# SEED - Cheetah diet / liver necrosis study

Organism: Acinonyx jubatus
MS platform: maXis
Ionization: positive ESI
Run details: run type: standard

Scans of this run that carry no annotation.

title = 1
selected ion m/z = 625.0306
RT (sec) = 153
#m/z (Th) | Int.
393.971 | 23
475.995 | 22
477.990 | 45
540.006 | 118
558.017 | 36
622.028 | 999
623.031 | 181

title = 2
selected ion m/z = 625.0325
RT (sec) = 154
#m/z (Th) | Int.
393.971 | 25
455.987 | 23
475.993 | 27
477.990 | 44
540.006 | 118
558.018 | 37
622.029 | 999
623.032 | 182

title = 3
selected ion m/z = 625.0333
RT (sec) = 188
#m/z (Th) | Int.
393.971 | 29
455.986 | 20
475.994 | 26
477.989 | 47
540.006 | 116
558.017 | 33
622.029 | 999
623.032 | 182

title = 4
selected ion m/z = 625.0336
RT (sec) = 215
#m/z (Th) | Int.
393.972 | 25
455.986 | 23
475.994 | 26
477.990 | 50
540.007 | 122
558.018 | 38
622.029 | 999
623.033 | 178

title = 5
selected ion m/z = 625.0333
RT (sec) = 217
#m/z (Th) | Int.
393.971 | 22
475.993 | 21
477.990 | 36
540.007 | 102
558.018 | 32
622.029 | 999
623.031 | 176

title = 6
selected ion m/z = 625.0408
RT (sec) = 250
#m/z (Th) | Int.
393.971 | 21
475.994 | 23
477.990 | 43
540.007 | 120
558.017 | 38
622.029 | 999
623.032 | 182

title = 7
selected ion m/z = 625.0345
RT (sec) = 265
#m/z (Th) | Int.
393.970 | 26
455.987 | 21
475.995 | 27
477.989 | 45
540.006 | 115
558.016 | 39
622.029 | 999
623.032 | 187

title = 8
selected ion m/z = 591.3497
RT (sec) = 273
#m/z (Th) | Int.
105.071 | 23
117.067 | 39
233.134 | 153
234.135 | 31
278.191 | 999
279.193 | 248
280.191 | 23

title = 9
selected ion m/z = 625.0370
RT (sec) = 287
#m/z (Th) | Int.
393.971 | 31
455.988 | 28
475.993 | 26
477.989 | 53
540.006 | 107
558.018 | 36
622.028 | 999
623.032 | 182

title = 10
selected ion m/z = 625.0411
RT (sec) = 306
#m/z (Th) | Int.
393.972 | 31
455.989 | 24
475.995 | 25
477.990 | 45
540.006 | 121
558.018 | 32
622.029 | 999
623.032 | 179

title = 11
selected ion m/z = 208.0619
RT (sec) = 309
#m/z (Th) | Int.
70.979 | 522
84.959 | 335
88.990 | 263
184.112 | 999
196.110 | 332

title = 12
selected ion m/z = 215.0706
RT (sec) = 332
#m/z (Th) | Int.
82.980 | 49
84.961 | 73
84.993 | 57
90.903 | 104
103.008 | 92
121.018 | 35
128.062 | 42
131.930 | 112
149.941 | 58
156.082 | 69
168.079 | 77
184.112 | 777
185.115 | 115
212.107 | 999
213.112 | 126

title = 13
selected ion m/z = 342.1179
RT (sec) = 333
#m/z (Th) | Int.
184.112 | 62
212.107 | 110
213.110 | 24
268.097 | 999
269.100 | 202
280.066 | 99
286.105 | 30
294.104 | 26
298.075 | 105
299.078 | 25
305.080 | 57
314.087 | 79
316.086 | 126
317.090 | 38
319.097 | 49
328.099 | 154
329.102 | 21
333.111 | 50
334.096 | 143
335.100 | 28
342.117 | 131

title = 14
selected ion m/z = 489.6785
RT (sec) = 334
#m/z (Th) | Int.
268.097 | 420
269.101 | 69
280.066 | 31
298.076 | 37
305.081 | 92
314.086 | 304
315.090 | 34
316.086 | 70
319.098 | 210
320.101 | 22
328.102 | 539
329.106 | 47
333.113 | 509
334.104 | 78
342.070 | 24
342.118 | 999
343.121 | 117
360.075 | 24
370.096 | 47
378.090 | 22
388.108 | 83
489.678 | 63

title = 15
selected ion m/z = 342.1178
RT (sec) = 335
#m/z (Th) | Int.
184.112 | 73
212.107 | 127
213.109 | 28
258.080 | 27
268.098 | 999
269.100 | 186
276.095 | 22
280.066 | 91
281.070 | 22
286.105 | 43
298.077 | 119
305.082 | 64
314.087 | 116
316.087 | 130
317.093 | 25
319.098 | 69
328.100 | 138
329.102 | 21
333.113 | 55
334.097 | 103
335.102 | 32
342.115 | 131

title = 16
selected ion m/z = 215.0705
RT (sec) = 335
#m/z (Th) | Int.
84.994 | 73
90.902 | 53
92.902 | 73
103.007 | 69
121.018 | 46
129.069 | 41
131.929 | 57
133.926 | 37
151.942 | 32
156.081 | 84
169.081 | 38
181.043 | 45
184.112 | 956
185.115 | 131
196.113 | 59
212.107 | 999
213.113 | 119

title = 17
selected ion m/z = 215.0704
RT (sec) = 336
#m/z (Th) | Int.
84.995 | 64
90.903 | 89
92.899 | 49
103.007 | 79
131.931 | 172
133.925 | 71
149.941 | 117
184.112 | 999
185.115 | 98
196.114 | 126
212.107 | 997
213.111 | 145

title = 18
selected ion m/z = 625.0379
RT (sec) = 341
#m/z (Th) | Int.
475.993 | 24
477.989 | 41
540.007 | 115
558.018 | 39
622.029 | 999
623.031 | 184

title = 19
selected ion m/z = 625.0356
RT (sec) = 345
#m/z (Th) | Int.
393.972 | 23
455.987 | 23
475.993 | 21
477.990 | 40
540.007 | 109
558.016 | 36
622.029 | 999
623.032 | 178

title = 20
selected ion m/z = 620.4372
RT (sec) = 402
#m/z (Th) | Int.
125.992 | 38
269.938 | 46
274.932 | 33
287.945 | 53
289.942 | 72
329.958 | 38
331.954 | 101
351.961 | 50
353.955 | 52
391.972 | 47
393.970 | 156
413.979 | 127
415.974 | 109
455.985 | 169
457.988 | 72
475.991 | 179
477.990 | 344
478.983 | 36
540.006 | 999
541.009 | 96
558.018 | 364
559.020 | 34

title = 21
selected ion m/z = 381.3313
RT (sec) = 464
#m/z (Th) | Int.
111.036 | 135
113.012 | 48
129.047 | 276
131.026 | 51
145.043 | 200
347.290 | 64
363.320 | 143
364.324 | 62
365.295 | 62
381.330 | 999

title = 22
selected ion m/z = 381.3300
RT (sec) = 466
#m/z (Th) | Int.
111.037 | 141
112.038 | 67
113.015 | 54
129.048 | 113
130.050 | 58
145.042 | 93
347.292 | 61
363.317 | 70
365.297 | 95
381.331 | 999

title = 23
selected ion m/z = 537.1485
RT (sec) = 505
#m/z (Th) | Int.
73.046 | 140
91.057 | 60
207.031 | 130
223.063 | 600
224.065 | 62
225.045 | 346
226.042 | 84
227.038 | 119
266.999 | 348
268.000 | 79
281.053 | 228
285.010 | 692
286.010 | 198
287.009 | 177
299.062 | 448
300.065 | 112
301.065 | 68
355.069 | 999
356.069 | 342
357.067 | 242
371.104 | 108
372.105 | 71

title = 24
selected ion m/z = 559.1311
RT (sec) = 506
#m/z (Th) | Int.
73.047 | 29
223.061 | 58
224.063 | 41
225.060 | 50
227.040 | 44
266.998 | 13
268.991 | 19
281.051 | 18
283.045 | 31
285.003 | 14
286.013 | 16
287.009 | 33
299.061 | 43
300.065 | 38
301.060 | 41
311.296 | 18
355.071 | 34
356.065 | 27
357.068 | 79
358.066 | 16
373.091 | 14
559.132 | 999

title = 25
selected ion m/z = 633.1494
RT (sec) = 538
#m/z (Th) | Int.
223.064 | 78
224.066 | 31
225.058 | 35
227.041 | 17
283.046 | 30
283.271 | 16
285.014 | 20
286.008 | 30
287.008 | 26
299.064 | 46
300.061 | 19
301.059 | 58
343.016 | 32
355.068 | 84
356.068 | 79
357.068 | 185
358.070 | 38
361.025 | 28
371.097 | 21
372.103 | 25
373.099 | 54
633.149 | 999

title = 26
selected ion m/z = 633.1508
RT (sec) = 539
#m/z (Th) | Int.
149.042 | 16
223.063 | 60
224.064 | 28
225.060 | 56
269.000 | 17
281.052 | 24
283.050 | 29
285.011 | 22
287.004 | 33
299.066 | 28
300.065 | 18
301.060 | 49
343.017 | 22
355.073 | 51
356.072 | 60
357.070 | 135
358.070 | 41
360.035 | 22
361.024 | 24
373.099 | 25
431.090 | 16
633.150 | 999

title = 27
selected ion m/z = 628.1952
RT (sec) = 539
#m/z (Th) | Int.
73.047 | 64
207.033 | 69
223.064 | 449
224.065 | 103
225.046 | 195
267.000 | 148
281.053 | 145
285.011 | 300
286.010 | 80
297.081 | 61
299.062 | 344
300.062 | 80
341.020 | 89
355.071 | 999
356.071 | 362
357.070 | 177
359.030 | 163
360.028 | 60
371.103 | 231
372.103 | 70
373.092 | 66
429.090 | 65

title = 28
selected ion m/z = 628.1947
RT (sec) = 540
#m/z (Th) | Int.
73.046 | 79
149.043 | 59
207.031 | 89
223.064 | 531
224.065 | 75
225.044 | 242
226.045 | 70
266.999 | 208
281.052 | 193
282.052 | 63
285.011 | 412
297.081 | 64
299.063 | 386
300.064 | 112
341.016 | 61
355.072 | 999
356.071 | 343
357.069 | 179
359.031 | 192
360.028 | 132
371.104 | 208
429.086 | 76

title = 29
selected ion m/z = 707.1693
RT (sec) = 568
#m/z (Th) | Int.
149.044 | 29
223.064 | 51
224.064 | 29
225.047 | 29
225.064 | 34
283.051 | 16
285.009 | 36
286.020 | 23
299.062 | 39
300.065 | 31
301.058 | 40
355.071 | 61
356.074 | 58
357.068 | 79
358.067 | 19
359.031 | 25
360.029 | 19
361.023 | 30
373.100 | 25
429.095 | 18
431.087 | 26
707.169 | 999

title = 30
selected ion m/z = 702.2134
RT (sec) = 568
#m/z (Th) | Int.
149.046 | 82
223.064 | 330
224.064 | 121
225.045 | 177
266.999 | 132
281.050 | 203
282.053 | 71
285.009 | 259
297.083 | 76
299.063 | 342
300.063 | 72
301.061 | 80
341.019 | 216
355.070 | 999
356.070 | 323
357.068 | 174
359.029 | 390
360.027 | 114
371.103 | 242
372.101 | 100
429.090 | 232
430.092 | 121

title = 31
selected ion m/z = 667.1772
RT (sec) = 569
#m/z (Th) | Int.
73.047 | 117
149.045 | 244
167.056 | 227
221.084 | 158
225.044 | 283
239.097 | 241
266.998 | 105
281.053 | 143
285.011 | 175
299.061 | 159
300.064 | 84
311.296 | 197
341.018 | 580
342.018 | 167
343.015 | 152
355.071 | 418
356.067 | 111
359.029 | 999
360.027 | 247
361.024 | 233
429.089 | 381
430.085 | 88

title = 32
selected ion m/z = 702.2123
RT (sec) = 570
#m/z (Th) | Int.
149.045 | 85
167.054 | 92
223.063 | 460
225.043 | 137
267.000 | 142
281.051 | 239
285.008 | 224
297.083 | 102
299.062 | 357
300.065 | 122
341.018 | 279
355.071 | 999
356.072 | 280
357.069 | 182
359.029 | 365
360.032 | 80
371.102 | 245
372.100 | 86
429.088 | 135
430.088 | 94
431.087 | 83
445.120 | 88

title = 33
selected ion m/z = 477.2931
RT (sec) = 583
#m/z (Th) | Int.
147.115 | 160
251.047 | 91
253.042 | 999
254.046 | 186
271.052 | 83
307.112 | 150
309.104 | 505
310.105 | 200
363.152 | 52
365.169 | 466
366.171 | 120
461.265 | 133

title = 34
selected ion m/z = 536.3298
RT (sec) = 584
#m/z (Th) | Int.
223.065 | 35
253.044 | 430
254.040 | 59
256.264 | 61
271.056 | 61
281.295 | 92
282.281 | 519
283.283 | 90
299.065 | 37
299.306 | 53
309.106 | 675
310.112 | 43
327.119 | 37
355.073 | 85
365.168 | 999
366.171 | 158
367.167 | 33
381.801 | 62
383.170 | 77
421.230 | 167
499.275 | 272
500.281 | 64

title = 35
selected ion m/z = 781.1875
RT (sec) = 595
#m/z (Th) | Int.
223.063 | 52
225.058 | 46
268.002 | 31
283.048 | 34
285.013 | 58
297.086 | 26
299.062 | 55
300.068 | 37
301.059 | 41
342.018 | 30
355.070 | 141
356.073 | 114
357.067 | 87
358.067 | 47
359.024 | 27
360.033 | 35
361.025 | 30
371.096 | 33
372.105 | 30
373.098 | 52
431.086 | 27
781.188 | 999

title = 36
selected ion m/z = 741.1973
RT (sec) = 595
#m/z (Th) | Int.
147.065 | 163
149.045 | 296
167.055 | 233
221.084 | 125
225.042 | 205
239.094 | 175
240.096 | 92
281.052 | 551
285.009 | 132
299.063 | 999
300.063 | 307
341.017 | 296
342.021 | 97
343.011 | 80
344.981 | 127
355.074 | 263
359.030 | 530
360.028 | 211
415.035 | 308
416.034 | 134
417.035 | 82
429.090 | 108

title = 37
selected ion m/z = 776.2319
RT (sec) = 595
#m/z (Th) | Int.
149.044 | 73
223.062 | 337
225.045 | 82
266.999 | 96
281.053 | 138
285.009 | 162
297.081 | 79
299.063 | 407
300.064 | 79
341.018 | 160
355.071 | 999
356.070 | 319
357.069 | 236
359.029 | 334
360.031 | 72
371.102 | 317
372.104 | 165
373.094 | 100
429.089 | 230
430.088 | 127
431.086 | 78
445.113 | 88

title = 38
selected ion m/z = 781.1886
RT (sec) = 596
#m/z (Th) | Int.
223.063 | 67
224.066 | 39
281.049 | 33
282.051 | 43
283.048 | 30
285.010 | 44
299.062 | 60
301.060 | 62
341.019 | 32
355.067 | 145
356.072 | 121
357.070 | 122
358.069 | 44
359.030 | 53
360.029 | 55
361.025 | 38
371.102 | 50
372.098 | 33
373.096 | 40
430.089 | 40
431.084 | 50
781.187 | 999

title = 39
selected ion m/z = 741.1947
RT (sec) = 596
#m/z (Th) | Int.
147.066 | 241
149.046 | 397
167.056 | 295
221.085 | 222
225.043 | 195
239.095 | 356
281.052 | 692
282.051 | 191
285.012 | 146
299.061 | 999
300.061 | 299
301.061 | 145
326.966 | 130
341.019 | 287
344.978 | 134
355.069 | 289
359.028 | 534
360.027 | 100
415.037 | 263
416.035 | 133
417.036 | 115
429.088 | 138

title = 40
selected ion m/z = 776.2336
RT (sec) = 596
#m/z (Th) | Int.
149.045 | 77
223.065 | 313
224.063 | 89
225.044 | 111
266.999 | 105
281.051 | 205
285.010 | 202
297.084 | 99
299.063 | 364
300.063 | 97
341.019 | 155
355.070 | 999
356.071 | 419
357.068 | 180
359.029 | 329
360.032 | 131
371.102 | 345
372.102 | 81
373.098 | 103
429.090 | 245
430.088 | 98
445.121 | 105

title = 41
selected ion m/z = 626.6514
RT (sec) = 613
#m/z (Th) | Int.
95.084 | 30
190.904 | 52
223.066 | 40
281.056 | 32
331.954 | 44
332.960 | 30
355.071 | 53
356.068 | 35
413.979 | 40
415.986 | 39
476.999 | 37
478.998 | 71
479.984 | 30
540.017 | 52
541.014 | 176
542.010 | 85
559.024 | 44
560.015 | 55
623.032 | 999
624.033 | 779
625.037 | 68

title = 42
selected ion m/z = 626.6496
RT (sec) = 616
#m/z (Th) | Int.
190.903 | 43
267.940 | 39
285.012 | 38
291.937 | 77
331.956 | 37
355.074 | 87
357.074 | 43
359.029 | 42
393.972 | 43
394.968 | 62
476.994 | 36
478.993 | 115
479.994 | 59
540.002 | 44
541.013 | 187
542.002 | 71
559.029 | 41
560.027 | 50
622.026 | 58
623.034 | 999
624.034 | 859
625.042 | 65

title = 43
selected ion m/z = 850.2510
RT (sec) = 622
#m/z (Th) | Int.
149.045 | 58
223.064 | 213
225.044 | 57
267.001 | 48
281.051 | 145
285.009 | 92
297.078 | 73
299.062 | 210
300.060 | 49
341.019 | 127
355.070 | 999
356.070 | 342
357.069 | 199
359.028 | 256
360.033 | 71
371.101 | 397
372.102 | 135
373.097 | 81
429.089 | 239
430.090 | 80
431.088 | 49
445.120 | 151

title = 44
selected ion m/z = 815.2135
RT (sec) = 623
#m/z (Th) | Int.
147.066 | 88
149.045 | 257
167.056 | 137
221.084 | 267
225.043 | 154
239.096 | 403
266.999 | 114
281.050 | 285
282.051 | 107
285.010 | 292
299.061 | 548
300.064 | 156
301.062 | 74
341.016 | 126
355.070 | 999
356.071 | 338
357.069 | 185
359.028 | 234
360.030 | 80
415.038 | 199
416.035 | 80
429.091 | 78

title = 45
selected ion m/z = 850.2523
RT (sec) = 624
#m/z (Th) | Int.
149.044 | 65
223.063 | 206
225.043 | 65
266.999 | 90
281.052 | 147
285.011 | 159
297.082 | 72
299.062 | 276
300.064 | 73
341.019 | 166
355.071 | 999
356.072 | 292
357.069 | 190
359.030 | 265
360.030 | 92
371.101 | 339
372.101 | 99
373.097 | 92
429.089 | 195
430.091 | 96
431.088 | 61
445.122 | 99

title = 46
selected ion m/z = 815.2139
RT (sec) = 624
#m/z (Th) | Int.
73.047 | 111
147.066 | 115
149.044 | 225
167.056 | 198
221.086 | 300
225.044 | 247
239.095 | 521
240.096 | 71
267.000 | 118
281.052 | 327
282.052 | 85
285.009 | 275
299.061 | 547
300.064 | 149
301.058 | 102
341.017 | 147
355.070 | 999
356.072 | 421
357.067 | 171
359.029 | 251
415.039 | 174
429.089 | 92

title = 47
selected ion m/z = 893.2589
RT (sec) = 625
#m/z (Th) | Int.
149.043 | 87
221.085 | 87
223.063 | 169
239.094 | 125
281.052 | 151
285.008 | 117
297.084 | 132
299.063 | 298
300.064 | 104
341.023 | 81
355.070 | 999
356.072 | 348
357.067 | 222
359.027 | 287
360.033 | 106
371.101 | 295
372.101 | 89
373.102 | 95
415.034 | 99
429.091 | 288
430.086 | 97
445.120 | 137

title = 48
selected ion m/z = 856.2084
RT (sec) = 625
#m/z (Th) | Int.
73.048 | 130
190.902 | 85
223.063 | 171
225.065 | 99
281.054 | 93
299.065 | 156
300.064 | 138
301.062 | 93
355.070 | 256
356.070 | 364
357.068 | 468
358.071 | 228
359.033 | 96
359.068 | 130
360.034 | 126
361.030 | 91
371.103 | 151
373.100 | 213
374.100 | 144
431.090 | 173
432.091 | 98
856.207 | 999

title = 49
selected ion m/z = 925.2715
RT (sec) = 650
#m/z (Th) | Int.
223.063 | 138
267.000 | 64
281.052 | 141
285.011 | 133
297.084 | 133
298.080 | 64
299.062 | 293
300.061 | 72
341.017 | 124
355.071 | 999
356.071 | 320
357.066 | 187
359.030 | 267
360.028 | 103
371.100 | 436
372.100 | 89
373.098 | 105
429.087 | 369
430.091 | 152
431.087 | 134
445.120 | 170
922.016 | 138

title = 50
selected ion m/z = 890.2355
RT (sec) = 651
#m/z (Th) | Int.
147.064 | 90
149.045 | 356
167.056 | 205
221.084 | 215
225.043 | 272
239.094 | 471
240.097 | 126
281.051 | 192
285.013 | 194
299.063 | 376
300.060 | 88
341.020 | 453
342.017 | 147
343.014 | 103
355.070 | 999
356.071 | 288
357.067 | 203
359.031 | 467
360.030 | 159
429.089 | 544
430.088 | 260
431.088 | 137

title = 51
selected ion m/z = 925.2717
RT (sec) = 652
#m/z (Th) | Int.
149.045 | 79
223.064 | 164
281.052 | 117
285.011 | 139
297.080 | 88
299.063 | 266
300.063 | 82
341.016 | 144
355.070 | 999
356.071 | 318
357.068 | 223
358.069 | 78
359.029 | 290
360.028 | 86
361.029 | 73
371.102 | 465
372.101 | 160
373.095 | 135
429.088 | 332
430.089 | 159
431.086 | 74
445.120 | 154

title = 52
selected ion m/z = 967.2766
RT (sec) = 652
#m/z (Th) | Int.
167.057 | 84
221.085 | 101
223.065 | 81
225.043 | 77
239.094 | 188
281.051 | 136
285.011 | 103
299.062 | 309
341.018 | 266
342.020 | 86
355.070 | 999
356.070 | 392
357.069 | 169
359.030 | 325
360.029 | 101
371.102 | 286
372.104 | 96
373.097 | 79
429.089 | 541
430.088 | 223
431.087 | 127
445.120 | 154

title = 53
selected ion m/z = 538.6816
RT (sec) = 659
#m/z (Th) | Int.
190.901 | 123
223.063 | 120
266.994 | 75
281.298 | 160
282.280 | 999
283.280 | 198
285.010 | 169
299.058 | 88
299.301 | 128
300.315 | 106
318.792 | 442
319.799 | 127
336.802 | 300
354.813 | 81
355.071 | 110
363.793 | 353
365.168 | 75
381.800 | 166
408.787 | 262
426.794 | 230
453.780 | 70
471.793 | 107

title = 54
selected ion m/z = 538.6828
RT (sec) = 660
#m/z (Th) | Int.
225.046 | 48
274.798 | 69
281.296 | 157
282.279 | 999
283.279 | 156
285.008 | 54
299.066 | 85
299.308 | 160
300.311 | 54
318.790 | 205
319.795 | 49
336.802 | 134
355.072 | 102
363.789 | 262
371.165 | 61
381.801 | 182
408.792 | 220
426.799 | 105
444.808 | 62
453.787 | 132
454.785 | 52
489.808 | 72

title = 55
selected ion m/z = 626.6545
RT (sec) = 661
#m/z (Th) | Int.
190.900 | 24
223.063 | 54
225.047 | 29
245.946 | 23
289.945 | 48
331.950 | 43
355.071 | 53
356.072 | 29
393.978 | 37
415.981 | 27
475.991 | 44
476.994 | 29
477.985 | 37
478.989 | 85
540.011 | 58
541.013 | 135
542.006 | 51
559.020 | 68
622.027 | 74
623.032 | 999
624.034 | 762
625.036 | 82

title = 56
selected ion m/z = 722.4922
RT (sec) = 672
#m/z (Th) | Int.
439.206 | 72
495.267 | 369
496.268 | 88
551.330 | 458
552.333 | 202
553.335 | 40
607.390 | 456
608.393 | 210
609.396 | 33
663.453 | 344
664.458 | 168
665.449 | 33
685.436 | 999
686.441 | 289

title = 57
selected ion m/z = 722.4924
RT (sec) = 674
#m/z (Th) | Int.
439.209 | 69
495.267 | 364
496.270 | 114
497.271 | 32
551.331 | 477
552.335 | 165
553.337 | 27
607.391 | 427
608.397 | 165
609.397 | 32
663.453 | 302
664.459 | 136
685.437 | 999
686.441 | 265
687.442 | 24

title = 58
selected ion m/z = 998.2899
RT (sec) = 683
#m/z (Th) | Int.
167.054 | 122
221.085 | 102
223.066 | 174
267.002 | 84
281.051 | 321
285.013 | 133
299.062 | 163
341.016 | 167
355.070 | 999
356.071 | 389
357.071 | 171
359.030 | 464
371.102 | 649
372.102 | 173
373.104 | 150
415.041 | 80
429.090 | 556
430.093 | 178
431.083 | 84
445.121 | 204
446.123 | 88
503.109 | 82

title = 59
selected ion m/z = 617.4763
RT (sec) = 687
#m/z (Th) | Int.
248.986 | 43
269.936 | 75
274.933 | 40
289.950 | 55
290.930 | 51
291.941 | 45
310.996 | 53
331.955 | 86
351.961 | 50
373.969 | 64
393.977 | 169
395.974 | 45
413.975 | 171
415.973 | 101
455.988 | 217
457.986 | 51
475.996 | 189
477.990 | 407
540.007 | 689
558.017 | 166
559.516 | 999
560.521 | 415

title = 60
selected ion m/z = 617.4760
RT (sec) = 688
#m/z (Th) | Int.
269.946 | 30
274.939 | 29
289.948 | 50
331.952 | 59
351.966 | 55
353.954 | 39
373.967 | 34
393.972 | 147
395.965 | 36
413.977 | 63
415.971 | 80
455.993 | 78
457.983 | 45
475.997 | 126
477.990 | 218
540.005 | 612
558.017 | 162
559.519 | 999
560.517 | 320
561.506 | 36
615.411 | 31
615.586 | 82

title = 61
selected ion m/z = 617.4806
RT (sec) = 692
#m/z (Th) | Int.
125.995 | 62
206.969 | 66
268.919 | 56
269.938 | 59
292.928 | 85
311.947 | 110
331.956 | 196
333.932 | 61
353.956 | 59
393.973 | 143
413.980 | 138
414.985 | 60
415.972 | 186
455.992 | 269
475.997 | 268
477.988 | 536
540.008 | 999
558.019 | 493
559.518 | 985
560.523 | 293
561.525 | 68
615.575 | 118

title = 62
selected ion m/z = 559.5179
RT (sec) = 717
#m/z (Th) | Int.
222.976 | 35
559.517 | 999

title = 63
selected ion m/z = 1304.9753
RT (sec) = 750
#m/z (Th) | Int.
622.036 | 79
681.984 | 53
683.953 | 308
684.950 | 58
685.947 | 69
701.961 | 999
702.961 | 132
703.960 | 557
704.956 | 161
711.956 | 250
1304.976 | 182
